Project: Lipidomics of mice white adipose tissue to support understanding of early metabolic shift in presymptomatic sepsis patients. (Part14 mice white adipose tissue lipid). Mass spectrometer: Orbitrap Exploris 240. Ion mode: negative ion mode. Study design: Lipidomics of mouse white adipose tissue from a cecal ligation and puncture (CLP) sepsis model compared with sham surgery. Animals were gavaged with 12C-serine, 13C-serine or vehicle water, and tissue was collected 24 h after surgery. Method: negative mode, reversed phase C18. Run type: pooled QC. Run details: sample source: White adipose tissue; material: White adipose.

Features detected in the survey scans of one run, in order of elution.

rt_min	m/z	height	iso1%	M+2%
11.42	815.178	5.5e5	72	62
11.42	992.042	5.4e5	44	15
11.43	863.183	4.5e5	-	-
11.44	1013.130	3.6e5	-	-
11.52	752.559	2.7e5	46	13
11.57	893.155	3.8e5	-	-
11.65	1139.154	4.4e5	91	95
11.65	1063.136	2.9e5	67	58
11.65	1152.025	2.8e5	88	67
11.66	768.515	3.2e5	-	-
11.68	215.868	4.6e5	-	-
11.68	239.949	3.8e5	-	-
11.68	225.897	3.4e5	-	-
11.68	217.866	3.3e5	-	-
11.68	352.853	3.0e5	-	-
11.68	1160.055	2.9e5	101	-
11.69	219.845	7.4e5	-	-
11.69	221.842	4.7e5	-	-
11.69	844.607	4.5e5	53	-
11.69	229.920	2.8e5	-	-
11.72	792.554	2.7e5	59	17
11.72	1131.130	2.7e5	95	109
11.73	954.122	4.3e5	92	-
11.77	768.555	4.7e5	53	-
11.78	1196.031	4.3e5	92	-
11.78	1208.058	3.3e5	68	53
11.79	1028.160	1.8e6	57	28
11.79	1198.030	6.1e5	79	74
11.79	1206.057	3.0e5	89	-
11.82	953.121	4.9e5	-	-
11.83	207.837	5.0e5	-	-
11.85	1072.168	3.8e5	91	53
11.88	1071.168	4.1e5	-	-
11.89	1115.212	5.1e5	107	104
11.89	1229.204	3.4e5	116	-
11.89	1176.178	2.9e5	-	-
11.89	1161.218	2.9e5	105	-
11.90	880.501	2.7e5	44	-
11.92	818.531	3.9e5	-	-
11.94	1058.225	5.6e5	91	60
11.97	1057.224	5.7e5	-	-
11.99	1148.103	2.8e5	-	-
12.00	803.628	7.1e5	60	18
12.03	726.544	5.2e5	46	14
12.03	1113.125	3.3e5	-	-
12.03	776.559	3.1e5	-	-
12.06	803.104	3.3e5	-	-
12.07	1102.087	1.7e6	70	52
12.07	1100.090	1.5e6	92	-
12.07	1110.121	5.8e5	109	93
12.07	877.138	3.8e5	-	-
12.07	1099.178	2.6e5	96	96
12.08	965.195	1.8e6	90	92
12.08	1079.188	1.4e6	95	79
12.08	1138.063	1.4e6	76	63
12.08	893.155	1.3e6	83	82
12.08	1028.188	1.2e6	91	87
12.08	1092.058	1.0e6	80	73
12.08	1002.172	9.0e5	-	-
12.08	1090.060	7.7e5	91	-
12.08	875.145	5.5e5	-	-
12.08	876.145	5.0e5	-	-
12.08	1129.038	4.2e5	-	-
12.08	1127.041	3.0e5	-	-
12.08	804.105	2.8e5	-	-
12.09	1003.170	1.1e6	70	53
12.09	1001.171	8.8e5	-	-
12.09	1127.169	8.5e5	97	97
12.11	1136.065	9.4e5	94	-
12.11	1128.037	4.9e5	-	-
12.11	1126.035	3.3e5	-	-
12.12	1130.032	3.8e5	-	-
12.12	1070.110	2.9e5	87	-
12.13	806.591	8.1e5	51	16
12.15	1072.106	3.4e5	69	53
12.15	1062.065	3.0e5	73	71
12.22	1198.029	6.0e5	71	66
12.22	1196.030	4.1e5	82	-
12.22	1208.058	2.7e5	78	63
12.23	205.840	5.1e5	-	-
12.24	1029.156	1.0e6	47	19
12.25	1229.204	4.0e5	95	-
12.25	1153.187	3.3e5	68	59
12.28	1242.075	5.3e5	72	65
12.28	1161.218	4.3e5	107	-
12.28	1250.106	2.9e5	119	-
12.28	1240.076	2.9e5	114	-
12.29	1231.200	4.9e5	76	58
12.29	1115.212	4.5e5	109	-
12.40	726.325	4.6e5	41	109
12.44	727.547	2.8e5	-	-
12.50	726.544	5.8e5	-	-
12.50	1009.234	3.7e5	-	-
12.50	1131.131	3.2e5	99	-
12.50	1143.141	2.8e5	-	-
12.51	855.659	8.8e5	-	-
12.51	1068.197	4.9e5	-	-
12.52	1064.186	1.7e6	86	81
12.52	1007.235	4.7e5	-	-
12.52	1051.117	3.6e5	-	-
12.52	1104.139	3.5e5	96	110
12.53	963.269	5.3e5	82	-
12.53	1142.147	4.2e5	-	-
12.53	1133.129	4.0e5	56	34
12.53	1078.235	2.8e5	77	75
12.54	900.594	6.0e5	56	-
12.54	856.662	4.2e5	-	-
12.54	1061.140	3.8e5	67	91
12.54	1069.205	3.3e5	-	-
12.55	1008.235	4.1e5	-	-
12.56	1034.097	1.1e6	95	-
12.56	962.564	3.2e5	61	22
12.57	1036.096	2.0e6	65	65
12.57	1140.154	4.5e5	-	-
12.57	1070.207	4.0e5	-	-
12.57	829.643	3.3e5	62	18
12.57	1161.053	3.3e5	-	-
12.58	1163.052	3.1e5	-	-
12.64	1052.172	4.5e5	105	-
12.64	1051.176	3.6e5	-	-
12.65	1070.093	4.0e5	83	-
12.66	1062.065	5.6e5	80	53
12.66	1072.095	4.5e5	74	66
12.67	1060.068	4.2e5	85	-
12.72	1090.060	2.1e6	98	-
12.72	1096.053	7.6e5	-	-
12.72	1018.195	3.2e5	41	-
12.76	893.155	2.0e6	-	-
12.76	894.156	1.8e6	87	50
12.76	203.087	4.7e5	-	-
12.76	806.103	3.1e5	-	-
12.76	1098.096	2.8e5	92	-
12.77	1028.193	2.2e6	92	-
12.77	1032.188	6.8e5	-	-
12.78	1095.055	1.2e6	-	-
12.78	794.570	8.1e5	56	-
12.78	1107.082	2.7e5	-	-
12.79	1024.177	3.0e5	-	-
12.81	681.512	3.2e5	43	-
12.82	754.338	6.5e5	46	-
12.82	753.344	2.8e5	-	-
12.83	762.369	3.1e5	48	75
12.86	752.340	6.7e5	-	-
12.86	610.542	2.7e5	48	-
12.88	1057.224	3.5e5	-	-
12.88	1059.223	3.4e5	-	-
12.92	215.868	3.2e5	-	-
12.93	207.837	4.2e5	-	-
12.95	205.840	4.4e5	-	-
12.97	1097.053	3.4e5	-	-
12.99	1116.137	3.8e5	68	53
12.99	1138.064	3.7e5	81	60
13.00	1085.167	4.8e5	-	-
13.00	1055.091	2.7e5	-	-
13.02	1110.117	2.1e6	98	85
13.02	1152.021	7.9e5	86	56
13.02	1057.092	3.8e5	88	45
13.02	1127.171	3.3e5	97	72
13.02	1137.067	2.8e5	-	-
13.03	1150.021	4.8e5	104	-
13.03	1056.092	3.2e5	-	-
13.04	1160.051	7.4e5	106	-
13.04	1037.195	3.9e5	91	102
13.05	1061.139	1.1e6	95	-
13.05	1162.051	9.9e5	75	57
13.05	1170.083	4.3e5	92	82
13.06	1090.154	7.8e5	48	29
13.07	1139.153	2.6e6	101	94
13.07	803.105	2.1e6	75	67
13.07	1063.137	1.5e6	70	51
13.07	1016.197	8.0e5	45	19
13.07	1084.185	5.6e5	-	-
13.07	1058.224	4.0e5	-	-
13.07	898.153	2.9e5	-	-
13.08	1130.264	3.2e5	91	71
13.09	235.926	7.2e5	-	-
13.09	325.184	6.0e5	27	-
13.09	922.151	2.6e5	89	63
13.10	752.340	1.4e6	41	83
13.10	681.512	1.2e6	41	-
13.10	1099.197	5.9e5	98	74
13.10	339.200	4.4e5	20	-
13.10	753.473	4.3e5	44	-
13.10	1181.200	3.7e5	-	-
13.10	680.515	3.4e5	-	-
13.10	421.226	2.8e5	-	-
13.11	1235.143	1.8e6	115	-
13.11	1231.203	1.3e6	71	41
13.11	1229.204	1.3e6	-	-
13.11	762.369	1.0e6	47	88
13.11	1121.205	8.7e5	31	-
13.11	1192.099	6.8e5	107	62
13.11	756.337	6.2e5	-	-
13.11	311.169	6.0e5	23	-
13.11	1219.121	5.0e5	84	-
13.11	772.397	4.7e5	37	-
13.11	951.233	3.8e5	93	100
13.11	1025.241	3.6e5	90	88
13.11	1349.138	3.0e5	117	-
13.11	1150.091	2.6e5	-	-
13.13	1087.217	1.1e6	-	-
13.13	1145.092	1.0e6	106	-
13.13	249.978	6.3e5	-	-
13.13	1151.188	4.3e5	-	-
13.13	957.120	2.9e5	-	-
13.13	1294.164	2.6e5	-	-
13.14	683.172	9.6e5	62	-
13.14	1213.159	4.3e5	-	-
13.14	1160.160	3.0e5	-	-
13.14	776.559	2.9e5	-	-
13.15	1289.170	6.9e5	85	107
13.15	743.138	6.3e5	49	-
13.16	1179.123	1.2e6	-	-
13.17	1127.268	2.5e6	41	-
13.17	1180.189	1.5e6	-	-
13.18	1125.268	2.1e6	97	-
13.18	299.044	1.6e6	-	-
13.18	877.213	1.6e6	88	71
13.18	956.121	1.2e6	-	-
13.18	1216.103	1.1e6	80	69
13.18	201.071	1.1e6	-	-
13.18	1241.142	1.1e6	-	-
13.18	1133.248	8.3e5	-	-
13.18	1131.134	7.6e5	-	-
13.18	275.072	7.2e5	-	-
13.18	274.822	7.2e5	-	-
13.19	298.047	2.2e6	-	-
13.19	203.074	1.5e6	-	-
13.19	803.196	1.4e6	-	-
13.19	1144.162	9.6e5	105	82
13.19	1098.204	9.4e5	-	-
13.19	275.322	8.4e5	-	-
13.19	1045.170	7.7e5	-	-
13.19	1097.207	7.7e5	-	-
13.19	227.491	4.5e5	-	-
13.20	935.112	2.6e6	-	-
13.20	953.121	2.3e6	72	83
13.20	937.111	2.3e6	-	-
13.20	981.117	1.6e6	-	-
13.20	982.117	1.6e6	84	40
13.20	1156.191	9.2e5	-	-
13.20	227.495	8.4e5	-	-
13.20	939.109	7.3e5	-	-
13.21	812.541	1.9e6	-	-
13.21	921.150	1.3e6	-	-
13.21	653.492	6.9e5	-	-
13.21	1283.151	5.3e5	127	-
13.22	729.177	3.4e5	-	-
13.23	1198.188	2.7e6	-	-
13.23	242.943	7.3e5	-	-
13.23	770.570	5.5e5	-	-
13.23	371.065	4.4e5	-	-
13.23	708.531	4.1e5	-	-
13.24	1221.185	1.8e6	108	106
13.25	995.077	8.0e5	96	95
13.25	461.116	3.5e5	-	-
13.27	843.659	6.9e5	68	-
13.27	1199.115	3.3e5	106	-
13.27	892.175	2.7e5	-	-
13.28	1289.171	1.3e6	116	-
13.28	817.643	1.0e6	51	-
13.28	1213.155	1.0e6	75	-
13.28	1211.155	7.2e5	105	-
13.28	249.978	6.2e5	-	-
13.28	1147.095	4.8e5	-	-
13.29	949.163	1.1e6	93	102
13.29	1057.226	6.7e5	95	100
13.29	1039.213	6.7e5	77	-
13.29	1368.183	3.5e5	-	-
13.29	794.569	2.6e5	-	-
13.30	1033.185	7.2e5	-	-
13.30	1035.181	3.5e5	-	-
13.31	1007.167	4.7e5	-	-
13.31	1024.180	3.4e5	-	-
13.32	1041.198	7.4e5	80	84
13.32	1295.167	3.5e5	95	-
13.33	1239.161	6.9e5	73	-
13.33	1133.232	4.4e5	85	100
13.33	1071.097	3.5e5	56	-
13.33	1131.247	3.2e5	-	-
13.33	1045.180	3.2e5	-	-
13.34	1102.195	2.9e5	-	-
13.35	1233.198	1.0e6	62	-
13.35	1250.105	5.2e5	-	-
13.35	1262.134	4.2e5	55	-
13.35	1254.101	3.6e5	-	-
13.35	1260.134	3.1e5	102	-
13.35	1302.043	3.0e5	-	-
13.36	817.158	6.6e5	76	72
13.36	609.557	4.5e5	62	-
13.36	1241.166	4.1e5	-	-
13.36	727.107	3.8e5	-	-
13.36	728.107	3.2e5	-	-
13.37	846.622	4.8e5	-	-
13.37	1101.189	4.7e5	-	-
13.37	1186.131	2.8e5	-	-
13.38	873.670	2.6e6	49	21
13.38	1241.075	3.5e5	-	-
13.38	1311.071	3.2e5	109	-
13.38	1115.056	3.1e5	-	-
13.40	843.658	1.1e6	41	-
13.40	941.656	4.9e5	62	-
13.40	982.118	4.3e5	81	-
13.40	870.622	4.2e5	-	-
13.40	1243.074	4.0e5	-	-
13.40	1116.057	3.9e5	-	-
13.40	967.126	3.0e5	-	-
13.40	1012.272	2.9e5	-	-
13.41	953.124	1.8e6	74	66
13.41	778.575	1.8e6	60	-
13.41	1090.151	1.7e6	78	39
13.41	1152.023	8.3e5	79	71
13.41	1093.149	8.0e5	89	77
13.41	1252.102	6.5e5	77	-
13.41	1150.026	5.6e5	109	-
13.41	1117.053	4.7e5	60	52
13.41	1252.194	4.2e5	-	-
13.41	803.578	4.1e5	-	-
13.41	981.115	3.7e5	-	-
13.41	1226.179	3.4e5	-	-
13.41	1162.143	2.7e5	86	-
13.42	1062.139	2.7e6	-	-
13.42	1061.138	2.4e6	-	-
13.42	1162.054	2.1e6	66	45
13.42	1160.054	1.4e6	108	-
13.42	1170.084	1.0e6	111	93
13.42	1251.104	4.7e5	-	-
13.42	802.574	4.6e5	-	-
13.43	743.139	1.5e6	66	59
13.43	833.188	3.6e5	-	-
13.44	1019.220	8.7e5	88	84
13.44	1249.202	3.7e5	-	-
13.44	681.526	3.0e5	-	-
13.45	727.108	3.1e5	-	-
13.47	1090.060	1.7e6	87	-
13.47	682.598	3.1e5	-	-
13.48	1057.090	4.9e5	-	-
13.49	1153.187	2.5e6	69	64
13.49	1110.117	2.2e6	86	82
13.49	1031.184	2.1e6	65	109
13.49	1151.188	1.9e6	98	-
13.49	881.140	1.8e6	-	-
13.49	1206.098	1.4e6	77	59
13.49	897.152	1.4e6	-	-
13.49	1037.194	1.2e6	74	-
13.49	1205.100	1.0e6	-	-
13.49	1216.132	9.9e5	97	53
13.49	1214.140	9.7e5	-	-
13.49	1204.097	7.9e5	-	-
13.49	713.055	5.8e5	-	-
13.49	1040.195	5.0e5	-	-
13.49	1186.181	4.8e5	-	-
13.49	1240.073	4.1e5	-	-
13.49	1125.175	4.0e5	-	-
13.49	1244.074	3.8e5	-	-
13.49	1055.092	3.7e5	-	-
13.49	248.960	3.3e5	-	-
13.50	1242.075	5.7e5	-	-
13.50	1115.145	3.5e5	-	-
13.50	1123.204	3.0e5	-	-
13.50	1152.070	2.9e5	-	-
13.51	1011.131	5.7e5	-	-
13.51	1103.168	4.5e5	56	-
13.51	1428.116	3.7e5	-	-
13.51	1184.202	2.9e5	-	-
13.52	1265.230	1.6e6	-	-
13.52	1041.123	1.2e6	-	-
13.52	680.583	8.8e5	-	-
13.52	461.116	6.4e5	-	-
13.52	1051.152	5.9e5	-	-
13.52	654.567	4.2e5	-	-
13.52	1313.069	3.0e5	-	-
13.52	568.088	2.8e5	-	-
13.54	833.189	2.2e6	-	-
13.54	834.188	1.9e6	69	34
13.54	1042.120	1.4e6	-	-
13.54	639.128	8.7e5	-	-
13.54	747.136	8.5e5	-	-
13.54	521.082	6.3e5	-	-
13.54	1050.150	4.9e5	-	-
13.55	1269.225	7.4e5	84	-
13.56	1120.141	1.9e6	67	-
13.56	1118.148	1.0e6	77	-
13.56	1277.102	9.5e5	92	-
13.56	1039.203	7.9e5	79	99
13.56	796.546	6.5e5	-	-
13.56	1109.121	5.8e5	-	-
13.56	1429.116	4.6e5	-	-
13.56	1183.199	4.2e5	-	-
13.56	1249.205	3.3e5	-	-
13.57	921.150	1.9e6	74	67
13.57	1109.249	1.7e6	88	-
13.57	950.165	1.3e6	-	-
13.57	1130.175	1.2e6	-	-
13.57	949.164	1.1e6	-	-
13.57	935.202	8.6e5	83	-
13.57	808.102	7.6e5	-	-
13.58	1291.171	1.1e6	-	-
13.59	1071.167	2.4e6	82	81
13.59	925.662	1.9e6	63	-
